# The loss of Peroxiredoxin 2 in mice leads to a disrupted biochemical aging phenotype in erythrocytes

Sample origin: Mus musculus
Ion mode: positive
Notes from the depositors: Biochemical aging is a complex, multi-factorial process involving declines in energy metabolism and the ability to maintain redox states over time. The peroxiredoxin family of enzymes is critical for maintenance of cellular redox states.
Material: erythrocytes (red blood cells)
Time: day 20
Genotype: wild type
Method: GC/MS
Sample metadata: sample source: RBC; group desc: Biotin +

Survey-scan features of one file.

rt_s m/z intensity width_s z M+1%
307 72.1 3.2e5 3 - -
308 191.1 5.2e5 2 - -
319 281.1 2.7e5 1 1 17
320 91.1 3.3e6 1 - -
320 92.1 2.0e6 1 1 9
320 148.1 9.5e5 1 - -
320 65.1 4.2e5 1 - -
320 77.1 3.7e5 4 - -
324 241.1 3.1e5 1 - -
326 147.1 9.5e5 2 1 20
326 72.1 4.5e5 2 - -
326 146.2 2.7e5 2 - -
326 73.0 5.8e6 1 1 8
326 221.1 2.0e6 1 1 23
326 248.1 7.1e5 1 1 24
326 207.1 6.8e5 3 1 25
326 336.2 5.8e5 1 1 34
326 225.1 5.2e5 1 - -
326 151.1 4.4e5 1 - -
326 77.1 3.4e5 2 1 13
327 126.2 4.8e5 2 1 16
328 71.0 2.7e5 1 - -
328 58.1 3.4e5 2 - -
328 56.1 2.9e5 2 - -
334 220.4 2.7e5 1 - -
334 73.0 5.7e6 1 1 7
334 221.1 2.5e6 1 1 26
334 225.1 1.3e6 1 1 20
334 248.1 7.3e5 1 - -
334 77.0 4.3e5 1 1 13
334 100.0 3.9e5 1 1 9
334 205.1 3.2e5 1 - -
334 224.1 3.2e5 1 - -
334 249.1 2.8e5 1 - -
338 198.2 7.3e5 1 1 11
338 73.0 3.9e6 1 1 11
338 147.1 2.0e6 1 1 18
338 174.1 5.1e5 1 1 13
338 151.0 4.4e5 1 1 19
338 192.1 4.3e5 1 - -
338 103.0 3.1e5 1 - -
339 72.1 4.9e5 1 - -
348 211.1 7.7e5 1 1 12
349 73.0 1.6e6 2 1 10
349 174.2 1.5e6 1 1 15
349 173.4 2.9e5 1 - -
360 147.1 1.6e6 2 1 16
360 189.1 7.8e5 2 1 23
360 171.1 3.4e5 2 1 22
360 146.2 3.0e5 2 - -
368 100.1 9.5e5 1 1 10
369 170.2 3.9e5 1 1 18
371 282.2 6.1e5 2 - -
372 295.2 1.4e6 1 - -
372 206.2 1.2e6 1 - -
372 190.2 6.2e5 1 - -
372 224.2 5.3e5 1 - -
372 90.0 4.9e5 1 - -
372 292.4 4.6e5 2 - -
372 299.0 1.5e8 1 1 22
372 73.0 5.9e7 1 1 8
372 314.1 1.7e7 1 1 24
372 133.0 1.2e7 1 1 15
372 283.1 9.9e6 1 1 21
372 211.0 9.7e6 1 1 14
372 297.6 9.3e6 2 - -
372 207.1 8.7e6 1 1 19
372 191.0 6.0e6 1 - -
372 193.1 6.0e6 1 1 20
372 147.1 5.9e6 1 1 17
372 296.5 4.4e6 1 - -
372 297.1 3.6e6 1 - -
372 225.1 3.6e6 1 1 21
372 91.1 3.5e6 1 - -
372 92.1 2.5e6 1 1 11
372 59.1 2.3e6 1 1 10
372 189.1 2.0e6 1 - -
372 192.1 1.9e6 1 - -
372 115.0 1.9e6 2 - -
372 181.0 1.8e6 1 1 19
372 312.8 1.8e6 1 - -
372 313.3 1.7e6 1 - -
372 205.2 1.6e6 1 - -
372 119.0 1.5e6 1 - -
372 77.0 1.5e6 1 - -
372 294.6 1.4e6 1 - -
372 137.0 1.3e6 1 1 13
372 103.0 1.2e6 1 - -
372 71.1 1.2e6 1 - -
372 132.1 1.1e6 1 - -
372 117.0 1.1e6 1 - -
372 151.1 1.1e6 1 1 11
372 269.1 1.1e6 1 1 22
372 121.0 1.0e6 1 1 11
372 221.1 1.0e6 1 - -
372 210.1 1.0e6 1 - -
372 293.7 9.5e5 2 - -
372 105.0 8.4e5 1 - -
372 179.0 8.2e5 1 - -
372 162.2 7.7e5 1 - -
